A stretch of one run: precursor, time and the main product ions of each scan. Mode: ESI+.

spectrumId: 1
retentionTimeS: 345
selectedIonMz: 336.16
peaks:
  129.104: 7
  194.004: 7
  204.030: 12
  206.998: 6
  222.985: 10
  236.065: 6
  262.075: 22
  264.093: 10
  270.885: 7
  272.118: 13
  274.185: 11
  276.045: 22
  277.085: 26
  290.079: 29
  291.247: 13
  292.182: 27
  300.324: 11
  304.263: 16
  305.278: 6
  306.032: 12
  306.745: 6
  308.004: 25
  313.779: 16
  317.394: 25
  318.139: 100
  319.083: 29
  320.364: 11
  327.225: 68

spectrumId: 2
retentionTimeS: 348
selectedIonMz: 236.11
peaks:
  109.946: 8
  110.955: 8
  123.009: 7
  129.171: 7
  149.143: 6
  149.810: 6
  150.991: 4
  162.113: 6
  165.899: 7
  166.993: 12
  169.189: 4
  176.196: 9
  189.960: 49
  191.075: 34
  192.171: 25
  193.176: 10
  194.007: 13
  198.200: 9
  200.790: 4
  204.082: 6
  206.086: 40
  207.868: 87
  210.119: 4
  216.265: 4
  218.104: 100
  219.165: 7
  220.209: 10
  226.984: 95

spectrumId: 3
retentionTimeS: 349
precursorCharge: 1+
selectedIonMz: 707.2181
peaks:
  507.400: 22
  508.879: 7
  547.334: 14
  551.365: 9
  559.788: 7
  566.343: 8
  588.191: 7
  589.601: 11
  591.349: 28
  594.255: 11
  607.248: 8
  610.505: 9
  617.370: 9
  619.138: 17
  633.168: 7
  645.375: 10
  647.241: 14
  649.227: 6
  650.149: 7
  663.317: 22
  675.358: 100
  678.786: 7
  679.578: 7
  688.736: 11
  689.340: 39
  690.347: 29
  691.494: 8
  698.572: 14

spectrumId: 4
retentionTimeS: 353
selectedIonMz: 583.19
peaks:
  420.315: 12
  421.194: 18
  422.166: 9
  451.237: 8
  454.246: 9
  463.297: 8
  467.282: 15
  469.358: 9
  494.080: 9
  495.281: 12
  507.603: 11
  508.542: 11
  509.774: 11
  511.055: 9
  521.533: 8
  522.206: 13
  523.087: 19
  525.292: 28
  538.328: 19
  539.283: 18
  540.303: 11
  547.147: 72
  548.356: 13
  552.423: 9
  564.329: 100
  565.281: 63
  573.576: 12
  574.183: 13

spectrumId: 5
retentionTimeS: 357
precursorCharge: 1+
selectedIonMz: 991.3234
peaks:
  425.134: 13
  506.294: 50
  587.458: 31
  649.362: 14
  668.237: 31
  689.021: 11
  745.257: 11
  748.345: 11
  749.184: 20
  811.150: 10
  829.228: 21
  830.424: 93
  833.253: 10
  851.089: 11
  859.372: 12
  876.282: 11
  893.334: 17
  911.100: 57
  911.870: 12
  930.980: 22
  931.821: 19
  934.828: 12
  947.276: 19
  959.111: 16
  961.273: 10
  973.492: 100
  974.545: 31
  975.510: 11

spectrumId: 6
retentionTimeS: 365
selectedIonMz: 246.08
peaks:
  83.874: 8
  85.936: 6
  113.913: 6
  115.998: 4
  128.933: 64
  130.052: 4
  132.988: 10
  139.948: 6
  147.023: 24
  157.070: 12
  157.972: 8
  175.110: 14
  183.206: 4
  185.022: 6
  186.137: 12
  187.070: 11
  189.133: 4
  200.107: 7
  201.053: 4
  211.122: 6
  212.200: 5
  216.030: 4
  216.952: 10
  218.025: 18
  227.049: 11
  228.132: 65
  229.148: 100
  236.829: 11

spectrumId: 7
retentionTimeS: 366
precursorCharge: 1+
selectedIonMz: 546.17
peaks:
  375.261: 36
  399.249: 21
  414.202: 14
  415.120: 19
  417.251: 21
  418.173: 13
  426.050: 11
  427.249: 10
  430.346: 14
  432.340: 14
  434.366: 14
  435.248: 11
  455.377: 12
  457.050: 31
  485.971: 23
  500.363: 10
  501.303: 13
  502.196: 18
  507.338: 46
  509.265: 11
  510.312: 14
  511.167: 12
  515.385: 12
  527.218: 67
  528.259: 100
  529.261: 42
  536.612: 22
  537.490: 41

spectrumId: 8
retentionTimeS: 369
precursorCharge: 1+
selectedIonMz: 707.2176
peaks:
  477.149: 16
  507.363: 20
  545.248: 12
  546.235: 16
  547.324: 12
  574.266: 10
  577.176: 10
  578.349: 11
  579.220: 21
  587.596: 22
  591.362: 21
  592.408: 16
  593.366: 14
  594.349: 12
  595.318: 10
  609.922: 13
  619.400: 15
  647.607: 21
  663.332: 28
  664.312: 20
  672.488: 15
  675.429: 100
  676.496: 22
  677.494: 11
  689.320: 86
  690.256: 91
  691.050: 20
  698.532: 23

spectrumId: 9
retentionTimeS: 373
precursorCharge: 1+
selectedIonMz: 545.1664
peaks:
  375.283: 50
  383.227: 13
  398.313: 20
  399.170: 15
  412.697: 11
  414.080: 23
  415.203: 14
  416.484: 10
  417.251: 24
  419.359: 14
  426.141: 16
  432.273: 18
  456.080: 10
  457.192: 46
  481.180: 13
  485.288: 14
  486.154: 17
  501.215: 33
  507.285: 100
  508.523: 10
  509.374: 31
  510.330: 10
  513.286: 12
  515.399: 14
  527.193: 91
  528.265: 95
  529.302: 18
  536.383: 18

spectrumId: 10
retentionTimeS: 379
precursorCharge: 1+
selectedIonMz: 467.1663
peaks:
  245.047: 16
  305.091: 34
  306.012: 8
  336.145: 8
  338.094: 12
  339.126: 11
  346.978: 25
  348.051: 9
  353.069: 8
  355.244: 8
  377.089: 18
  378.095: 13
  406.970: 34
  408.017: 15
  410.001: 9
  421.200: 10
  422.137: 9
  423.137: 21
  424.181: 14
  432.153: 8
  435.177: 29
  436.181: 11
  437.139: 13
  449.149: 100
  450.156: 68
  451.157: 13
  458.395: 50
  459.394: 15

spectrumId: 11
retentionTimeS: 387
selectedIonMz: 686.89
peaks:
  263.018: 4
  272.023: 9
  344.165: 14
  353.127: 56
  423.177: 3
  425.141: 3
  434.093: 100
  434.812: 13
  443.082: 4
  507.214: 3
  515.146: 19
  524.166: 13
  525.099: 9
  553.366: 3
  555.208: 3
  567.066: 2
  585.107: 3
  596.272: 14
  605.142: 23
  605.816: 5
  626.391: 3
  627.260: 4
  642.271: 5
  656.112: 9
  657.042: 4
  668.287: 19
  669.281: 13
  677.300: 11

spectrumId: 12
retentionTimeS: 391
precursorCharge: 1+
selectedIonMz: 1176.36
peaks:
  347.163: 2
  509.168: 13
  510.207: 3
  527.182: 7
  629.195: 3
  671.205: 25
  672.301: 9
  689.220: 29
  690.297: 9
  791.229: 6
  792.229: 2
  833.240: 31
  834.231: 14
  851.240: 53
  852.230: 24
  953.212: 5
  954.222: 4
  995.254: 37
  996.239: 23
  1013.249: 69
  1014.225: 40
  1055.255: 8
  1056.249: 6
  1085.231: 2
  1115.243: 100
  1116.212: 68
  1157.231: 7
  1158.248: 5

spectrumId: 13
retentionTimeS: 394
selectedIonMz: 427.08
peaks:
  261.040: 3
  306.971: 14
  321.022: 35
  345.254: 3
  366.984: 100
  380.964: 19
  408.320: 2
  409.145: 4
  417.374: 3

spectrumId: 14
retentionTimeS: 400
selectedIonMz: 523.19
peaks:
  303.117: 11
  305.278: 11
  349.323: 14
  375.307: 14
  388.103: 15
  393.237: 23
  394.113: 19
  395.256: 13
  408.995: 21
  419.153: 17
  420.071: 17
  435.394: 17
  437.231: 65
  448.878: 13
  458.348: 12
  461.164: 13
  463.293: 100
  464.197: 12
  478.289: 23
  479.285: 58
  486.653: 14
  487.478: 14
  493.184: 22
  504.184: 84
  505.285: 61
  506.190: 13
  513.440: 19
  514.325: 18

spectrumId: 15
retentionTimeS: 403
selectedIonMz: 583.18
peaks:
  421.201: 9
  434.194: 8
  437.283: 9
  450.243: 9
  463.026: 9
  467.301: 15
  469.215: 10
  470.419: 10
  481.276: 9
  493.138: 11
  495.230: 15
  502.177: 9
  507.158: 12
  509.177: 9
  516.962: 9
  520.184: 9
  522.382: 12
  523.172: 16
  525.256: 27
  532.836: 16
  538.189: 22
  539.222: 19
  547.261: 89
  550.302: 10
  551.651: 9
  564.222: 100
  565.192: 76
  573.502: 50

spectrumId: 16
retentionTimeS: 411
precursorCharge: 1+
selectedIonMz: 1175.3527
peaks:
  509.177: 14
  510.266: 4
  527.193: 7
  528.272: 2
  629.241: 3
  671.188: 25
  672.190: 9
  689.214: 28
  690.293: 10
  791.209: 5
  792.297: 3
  833.210: 30
  834.276: 15
  851.244: 54
  852.229: 24
  953.218: 6
  954.201: 4
  995.240: 38
  996.233: 24
  1013.232: 70
  1014.231: 43
  1055.205: 7
  1056.309: 6
  1085.202: 2
  1115.240: 100
  1116.212: 71
  1157.213: 7
  1158.311: 6

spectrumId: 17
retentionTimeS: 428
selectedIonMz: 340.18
peaks:
  149.986: 6
  176.961: 7
  178.022: 13
  227.157: 6
  241.147: 14
  258.198: 7
  261.875: 5
  265.166: 9
  266.100: 9
  268.023: 5
  280.127: 11
  281.025: 27
  281.991: 100
  294.017: 20
  295.040: 9
  296.001: 20
  308.114: 5
  309.844: 9
  311.056: 6
  312.049: 32
  316.726: 5
  317.782: 5
  319.011: 5
  321.375: 14
  322.095: 45
  323.071: 26
  325.036: 20
  331.171: 26

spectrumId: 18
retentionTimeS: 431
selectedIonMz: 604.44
peaks:
  263.007: 8
  272.040: 15
  353.054: 100
  415.035: 6
  425.032: 5
  433.086: 8
  434.110: 9
  443.176: 13
  457.245: 5
  473.287: 5
  474.527: 6
  475.367: 7
  488.371: 6
  513.669: 7
  515.294: 14
  524.179: 28
  545.057: 7
  559.384: 10
  560.287: 7
  568.265: 7
  573.833: 5
  575.164: 12
  576.302: 6
  585.247: 23
  586.314: 28
  587.217: 12
  594.426: 15
  595.992: 10

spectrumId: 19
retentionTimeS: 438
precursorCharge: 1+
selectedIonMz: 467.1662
peaks:
  229.021: 10
  245.004: 42
  305.166: 36
  306.154: 9
  336.063: 11
  338.134: 13
  339.177: 11
  347.048: 27
  353.209: 9
  377.308: 19
  378.206: 19
  407.063: 27
  407.952: 14
  421.188: 12
  422.120: 14
  423.163: 21
  424.194: 15
  431.102: 10
  432.212: 11
  435.207: 23
  436.281: 11
  437.245: 9
  438.234: 9
  449.180: 100
  450.152: 87
  451.239: 14
  458.470: 60
  459.327: 29

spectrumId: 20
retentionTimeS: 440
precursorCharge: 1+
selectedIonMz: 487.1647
peaks:
  240.170: 9
  245.075: 12
  268.163: 14
  324.966: 16
  337.066: 9
  339.176: 10
  340.281: 12
  345.384: 10
  349.178: 10
  355.248: 15
  357.990: 10
  367.194: 11
  371.256: 15
  373.297: 12
  375.272: 14
  397.118: 20
  415.169: 19
  424.287: 19
  426.915: 29
  440.528: 16
  442.243: 23
  443.390: 25
  451.390: 14
  468.064: 65
  469.274: 100
  470.319: 28
  477.685: 38
  478.741: 22

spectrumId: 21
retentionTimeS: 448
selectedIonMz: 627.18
peaks:
  440.225: 12
  446.188: 9
  464.153: 11
  478.948: 16
  480.186: 10
  481.349: 10
  495.257: 16
  497.300: 12
  498.182: 15
  507.108: 22
  511.248: 10
  512.374: 14
  513.365: 9
  539.408: 14
  551.315: 10
  565.954: 11
  566.933: 12
  569.442: 16
  582.194: 28
  583.323: 21
  590.252: 12
  591.287: 64
  594.261: 9
  596.245: 9
  608.239: 100
  609.174: 92
  610.186: 18
  617.723: 36

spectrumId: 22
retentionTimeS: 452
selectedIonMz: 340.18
peaks:
  149.011: 6
  150.024: 6
  177.088: 6
  178.069: 13
  211.112: 4
  226.268: 6
  241.135: 9
  250.263: 4
  251.128: 5
  266.123: 10
  268.981: 5
  272.231: 6
  278.215: 4
  280.089: 7
  280.978: 30
  282.080: 100
  283.280: 4
  294.062: 16
  295.132: 7
  296.037: 21
  308.186: 4
  310.145: 11
  311.228: 6
  312.001: 27
  322.173: 41
  323.194: 12
  324.863: 20
  330.819: 43

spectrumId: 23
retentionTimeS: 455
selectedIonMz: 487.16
peaks:
  241.896: 10
  331.170: 9
  336.837: 11
  340.217: 10
  357.051: 10
  358.123: 10
  359.287: 10
  367.013: 24
  373.316: 9
  380.679: 39
  396.999: 13
  413.210: 11
  415.215: 17
  426.894: 29
  428.967: 11
  430.901: 11
  434.380: 10
  440.848: 14
  443.084: 17
  451.149: 10
  452.218: 11
  457.146: 15
  468.356: 28
  469.209: 100
  470.290: 30
  472.318: 14
  477.878: 36
  478.699: 24

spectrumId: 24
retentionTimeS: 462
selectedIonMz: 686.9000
peaks:
  263.009: 10
  272.081: 11
  323.123: 3
  344.101: 13
  353.151: 66
  404.432: 3
  425.351: 3
  434.126: 100
  434.756: 16
  515.299: 28
  524.146: 20
  525.039: 15
  555.219: 4
  596.062: 14
  596.955: 6
  605.138: 17
  605.846: 5
  622.090: 3
  624.108: 3
  626.609: 3
  627.239: 4
  642.405: 5
  643.422: 3
  650.143: 4
  656.187: 14
  668.262: 18
  669.255: 16
  677.116: 4

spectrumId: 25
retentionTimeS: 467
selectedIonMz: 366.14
peaks:
  184.948: 8
  202.964: 100
  203.956: 11
  243.073: 2
  275.002: 5
  305.042: 65
  306.013: 19
  335.050: 4
  347.053: 47
  348.055: 15

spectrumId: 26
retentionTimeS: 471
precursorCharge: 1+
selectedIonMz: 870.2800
peaks:
  545.167: 14
  627.198: 7
  673.347: 8
  678.134: 6
  689.204: 17
  690.068: 7
  697.212: 6
  705.068: 7
  706.345: 12
  707.265: 39
  708.279: 13
  719.728: 7
  738.870: 5
  740.042: 7
  779.268: 8
  807.287: 10
  808.267: 8
  809.188: 92
  810.233: 14
  825.235: 29
  833.376: 14
  837.371: 6
  839.248: 14
  840.420: 6
  850.757: 10
  851.431: 100
  852.404: 46
  853.375: 6

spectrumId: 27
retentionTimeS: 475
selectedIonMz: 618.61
peaks:
  438.038: 16
  447.402: 10
  456.193: 10
  471.210: 9
  472.322: 10
  503.169: 17
  504.342: 15
  505.187: 11
  513.311: 10
  527.898: 17
  529.072: 9
  535.192: 9
  557.409: 11
  558.226: 18
  559.008: 9
  574.321: 11
  575.288: 15
  582.250: 12
  583.316: 10
  587.253: 14
  588.320: 10
  595.755: 15
  596.989: 9
  600.180: 100
  601.279: 91
  602.430: 16
  609.037: 23
  610.023: 18

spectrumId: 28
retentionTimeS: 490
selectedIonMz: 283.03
peaks:
  150.973: 13
  151.997: 5
  166.103: 4
  169.967: 8
  176.961: 5
  182.001: 11
  193.029: 14
  200.227: 8
  201.204: 9
  201.989: 11
  209.024: 8
  209.877: 8
  211.035: 4
  223.045: 5
  236.193: 9
  236.990: 34
  238.135: 7
  239.086: 24
  250.114: 100
  251.123: 13
  253.060: 9
  254.977: 19
  264.202: 28
  265.051: 58
  266.027: 12
  267.009: 20
  274.083: 22
  276.743: 5

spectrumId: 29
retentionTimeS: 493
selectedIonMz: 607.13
peaks:
  353.314: 63
  354.135: 47
  355.056: 60
  419.246: 42
  423.073: 29
  426.036: 18
  427.093: 17
  434.391: 55
  435.247: 100
  436.126: 33
  437.110: 16
  443.870: 29
  444.961: 31
  463.310: 25
  475.241: 24
  486.592: 14
  516.322: 13
  517.196: 23
  524.487: 19
  525.321: 32
  547.129: 62
  563.249: 31
  575.432: 17
  576.420: 18
  588.193: 66
  589.259: 73
  590.289: 17
  597.988: 33

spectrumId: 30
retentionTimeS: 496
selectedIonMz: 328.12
peaks:
  133.991: 29
  166.124: 6
  211.092: 9
  215.044: 19
  215.980: 11
  216.904: 100
  229.026: 11
  230.075: 12
  233.985: 10
  237.284: 15
  238.137: 8
  240.215: 7
  256.047: 13
  263.149: 7
  267.995: 8
  271.155: 8
  282.153: 25
  283.170: 8
  284.039: 19
  292.093: 7
  296.129: 7
  298.203: 7
  300.200: 7
  310.113: 66
  311.172: 12
  313.106: 6
  318.856: 51
  319.693: 10

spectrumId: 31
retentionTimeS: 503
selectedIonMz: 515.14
peaks:
  263.019: 12
  272.087: 14
  323.155: 3
  344.067: 28
  353.072: 63
  353.694: 6
  400.437: 2
  425.135: 39
  434.193: 100
  485.117: 11
  496.246: 4
  497.271: 7
  505.472: 4
  506.335: 11

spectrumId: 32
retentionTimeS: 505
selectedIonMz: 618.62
peaks:
  419.286: 13
  423.178: 12
  438.113: 16
  455.798: 20
  472.357: 16
  486.213: 15
  487.265: 12
  497.394: 11
  504.148: 14
  520.206: 13
  528.146: 22
  536.882: 12
  545.161: 11
  557.914: 28
  572.497: 14
  574.219: 11
  575.258: 29
  581.983: 13
  583.200: 15
  586.751: 12
  588.449: 15
  595.970: 11
  597.215: 12
  600.195: 100
  601.185: 93
  602.347: 25
  608.722: 12
  609.464: 21

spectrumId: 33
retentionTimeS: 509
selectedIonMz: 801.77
peaks:
  508.252: 6
  591.015: 7
  601.064: 6
  637.288: 8
  639.203: 8
  653.515: 8
  654.380: 7
  655.290: 6
  669.252: 8
  671.303: 6
  673.338: 8
  683.963: 8
  685.232: 6
  686.613: 7
  690.688: 7
  700.317: 7
  721.826: 7
  734.934: 6
  737.212: 5
  740.276: 7
  752.249: 6
  756.720: 17
  757.595: 18
  765.379: 10
  769.367: 20
  783.292: 100
  784.255: 31
  792.234: 10

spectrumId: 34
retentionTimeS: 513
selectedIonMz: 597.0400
peaks:
  263.107: 10
  272.114: 10
  344.192: 32
  345.098: 2
  353.222: 36
  425.093: 28
  425.797: 9
  434.244: 84
  435.201: 4
  485.252: 3
  506.264: 45
  507.214: 4
  515.265: 100
  516.224: 4
  566.258: 20
  578.207: 5
  579.166: 2
  587.116: 11
  587.728: 4

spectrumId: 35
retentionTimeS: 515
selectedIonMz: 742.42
peaks:
  497.709: 6
  517.919: 4
  523.257: 6
  552.487: 5
  553.393: 6
  563.134: 4
  580.737: 7
  586.357: 5
  594.815: 4
  595.481: 6
  601.311: 5
  623.242: 5
  627.474: 6
  629.009: 4
  639.609: 4
  651.589: 5
  681.686: 8
  683.388: 6
  693.050: 5
  697.520: 6
  698.314: 8
  706.385: 5
  709.411: 8
  712.184: 7
  720.432: 4
  723.374: 100
  724.301: 26
  725.217: 5

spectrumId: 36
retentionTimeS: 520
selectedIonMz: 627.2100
peaks:
  464.221: 22
  465.202: 14
  495.284: 14
  498.359: 14
  506.491: 16
  507.144: 22
  511.296: 23
  512.280: 16
  525.257: 13
  536.898: 23
  539.181: 23
  546.081: 19
  546.839: 14
  555.233: 14
  566.401: 26
  567.102: 39
  569.397: 15
  581.113: 18
  582.238: 52
  583.239: 25
  590.771: 28
  591.396: 76
  592.214: 29
  596.476: 13
  608.212: 100
  609.152: 92
  610.444: 19
  617.642: 32

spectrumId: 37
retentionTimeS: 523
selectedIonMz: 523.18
peaks:
  349.211: 14
  374.650: 7
  375.428: 13
  376.277: 10
  391.220: 14
  393.179: 21
  394.278: 10
  407.240: 16
  409.355: 16
  419.229: 14
  424.511: 10
  435.258: 11
  437.215: 24
  441.976: 10
  443.390: 6
  459.020: 6
  461.281: 9
  463.169: 100
  464.235: 8
  476.388: 13
  477.250: 13
  478.262: 18
  479.268: 47
  490.510: 11
  492.985: 7
  504.223: 64
  505.203: 45
  513.810: 23

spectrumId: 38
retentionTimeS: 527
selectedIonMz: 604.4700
peaks:
  262.992: 14
  272.142: 20
  344.164: 5
  353.152: 100
  424.330: 4
  425.125: 3
  433.382: 7
  434.079: 18
  443.208: 14
  472.215: 3
  484.706: 3
  488.395: 3
  503.465: 4
  514.245: 3
  515.201: 18
  524.187: 29
  543.913: 6
  545.060: 5
  558.086: 3
  559.315: 5
  560.193: 5
  573.826: 3
  575.089: 17
  585.247: 12
  586.192: 25
  587.183: 12
  594.653: 8
  595.703: 8

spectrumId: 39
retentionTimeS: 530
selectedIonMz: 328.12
peaks:
  133.895: 28
  165.975: 7
  178.054: 6
  196.990: 8
  211.105: 9
  215.029: 25
  216.934: 100
  229.065: 15
  230.043: 11
  234.028: 9
  237.257: 14
  238.108: 11
  254.052: 7
  256.053: 6
  257.140: 6
  268.033: 6
  275.187: 6
  282.122: 22
  283.072: 7
  284.076: 14
  292.019: 10
  296.191: 7
  297.887: 10
  300.057: 6
  310.141: 89
  311.161: 18
  318.920: 52
  319.699: 9

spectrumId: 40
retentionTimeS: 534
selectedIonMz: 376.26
peaks:
  209.090: 24
  210.073: 4
  219.146: 3
  275.128: 6
  293.164: 93
  302.149: 100
  358.143: 40

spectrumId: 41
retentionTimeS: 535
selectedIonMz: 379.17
peaks:
  209.202: 10
  210.168: 12
  211.186: 14
  217.004: 12
  276.261: 4
  277.239: 10
  279.122: 4
  291.109: 4
  293.128: 10
  294.149: 48
  295.143: 82
  302.117: 13
  303.144: 42
  304.172: 100
  305.033: 5
  318.942: 5
  321.957: 6
  332.087: 5
  333.109: 7
  334.234: 5
  335.190: 4
  347.212: 24
  349.024: 5
  350.765: 5
  360.177: 60
  361.097: 39
  362.212: 8
  370.329: 7

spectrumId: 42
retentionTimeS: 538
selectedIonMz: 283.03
peaks:
  132.992: 6
  150.975: 10
  151.934: 5
  153.902: 4
  165.970: 4
  170.065: 7
  176.968: 6
  182.088: 8
  193.125: 13
  200.222: 4
  201.256: 7
  202.069: 16
  209.200: 12
  210.990: 7
  223.026: 5
  236.219: 9
  237.004: 35
  238.189: 5
  239.004: 28
  250.120: 100
  251.111: 15
  253.047: 10
  254.865: 23
  264.223: 28
  265.081: 63
  266.075: 13
  266.990: 27
  273.755: 52

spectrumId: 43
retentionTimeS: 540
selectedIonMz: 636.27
peaks:
  324.898: 34
  393.111: 9
  419.265: 17
  463.236: 100
  464.301: 15
  465.240: 10
  473.255: 13
  474.083: 16
  475.058: 21
  500.193: 8
  504.118: 8
  506.117: 16
  507.328: 14
  521.205: 8
  522.316: 9
  546.295: 10
  547.269: 12
  555.538: 9
  575.263: 11
  576.353: 10
  591.306: 29
  592.266: 10
  605.436: 8
  617.192: 62
  618.262: 51
  619.223: 15
  626.539: 13
  627.359: 10

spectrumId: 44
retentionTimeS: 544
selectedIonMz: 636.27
peaks:
  393.084: 12
  394.166: 6
  409.101: 9
  419.324: 15
  463.266: 100
  464.321: 12
  465.279: 8
  474.243: 18
  475.130: 23
  504.098: 8
  506.170: 9
  507.315: 17
  522.200: 8
  525.678: 8
  546.266: 7
  547.258: 16
  555.252: 12
  573.253: 7
  575.380: 12
  576.340: 9
  591.242: 24
  592.362: 8
  605.334: 7
  617.161: 52
  618.211: 30
  619.311: 13
  626.570: 12
  627.585: 8

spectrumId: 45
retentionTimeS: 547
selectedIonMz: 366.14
peaks:
  185.022: 7
  202.986: 100
  203.997: 13
  242.999: 2
  275.051: 5
  305.039: 59
  306.026: 21
  335.040: 3
  347.065: 48
  348.070: 17

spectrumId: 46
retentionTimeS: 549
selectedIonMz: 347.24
peaks:
  128.986: 14
  130.098: 3
  147.035: 7
  184.938: 100
  201.063: 5
  202.948: 13
  218.122: 4
  219.066: 6
  233.098: 4
  234.864: 4
  249.104: 8
  257.038: 5
  259.088: 4
  261.170: 25
  272.218: 3
  275.004: 10
  287.052: 21
  289.120: 4
  301.114: 12
  303.117: 23
  311.220: 4
  315.071: 4
  317.062: 16
  319.065: 6
  329.028: 64
  330.194: 13
  335.071: 4
  337.899: 20

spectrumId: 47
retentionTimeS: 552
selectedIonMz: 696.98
peaks:
  475.013: 13
  505.127: 10
  507.510: 34
  508.342: 38
  517.081: 40
  525.335: 11
  527.249: 19
  535.087: 100
  550.218: 13
  552.410: 13
  577.146: 14
  582.395: 11
  607.078: 12
  608.438: 11
  609.306: 12
  615.180: 10
  634.433: 11
  635.317: 15
  636.195: 40
  637.089: 87
  652.248: 26
  653.180: 32
  660.890: 11
  664.430: 11
  675.224: 13
  678.283: 82
  679.253: 93
  680.468: 11

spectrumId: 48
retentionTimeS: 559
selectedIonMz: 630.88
peaks:
  423.140: 14
  450.269: 9
  459.348: 11
  466.226: 8
  467.312: 15
  468.265: 19
  469.214: 9
  483.094: 12
  484.298: 16
  509.218: 12
  510.307: 22
  515.245: 9
  524.950: 8
  533.114: 11
  543.367: 12
  568.089: 8
  569.512: 9
  570.128: 24
  571.077: 23
  586.320: 17
  587.200: 8
  594.322: 20
  595.288: 38
  611.612: 10
  612.246: 100
  613.246: 51
  614.343: 11
  620.995: 22

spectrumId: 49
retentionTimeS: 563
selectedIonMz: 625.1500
peaks:
  483.319: 14
  492.444: 13
  495.115: 16
  496.332: 18
  504.163: 18
  505.106: 15
  509.210: 16
  511.165: 12
  524.409: 15
  525.268: 16
  534.215: 16
  535.972: 13
  562.357: 12
  564.336: 54
  565.110: 15
  566.125: 19
  579.250: 14
  580.257: 33
  589.229: 29
  591.893: 23
  592.496: 76
  594.258: 26
  594.990: 13
  606.196: 100
  607.249: 88
  608.289: 14
  615.305: 23
  616.039: 19

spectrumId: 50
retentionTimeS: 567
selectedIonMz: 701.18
peaks:
  448.860: 14
  472.244: 14
  514.126: 10
  525.219: 10
  536.192: 8
  538.173: 10
  539.072: 18
  569.228: 24
  572.230: 10
  586.271: 12
  587.039: 13
  595.094: 11
  611.195: 10
  638.348: 17
  639.547: 14
  640.331: 10
  641.055: 30
  655.531: 12
  656.385: 22
  657.483: 21
  665.252: 14
  669.279: 11
  670.392: 16
  673.501: 11
  682.277: 100
  683.243: 63
  684.462: 13
  685.398: 10

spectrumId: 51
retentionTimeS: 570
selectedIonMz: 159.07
peaks:
  60.897: 7
  116.925: 100

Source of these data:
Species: Aspergillus flavus + Ralstonia solanacearum
Acquired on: LTQ FT
Sample: strain: GMI1000; treatment: co-culture side-by-side; extract: acetonitrile:water
Study: Peanut Pathogen Interactions
Accession: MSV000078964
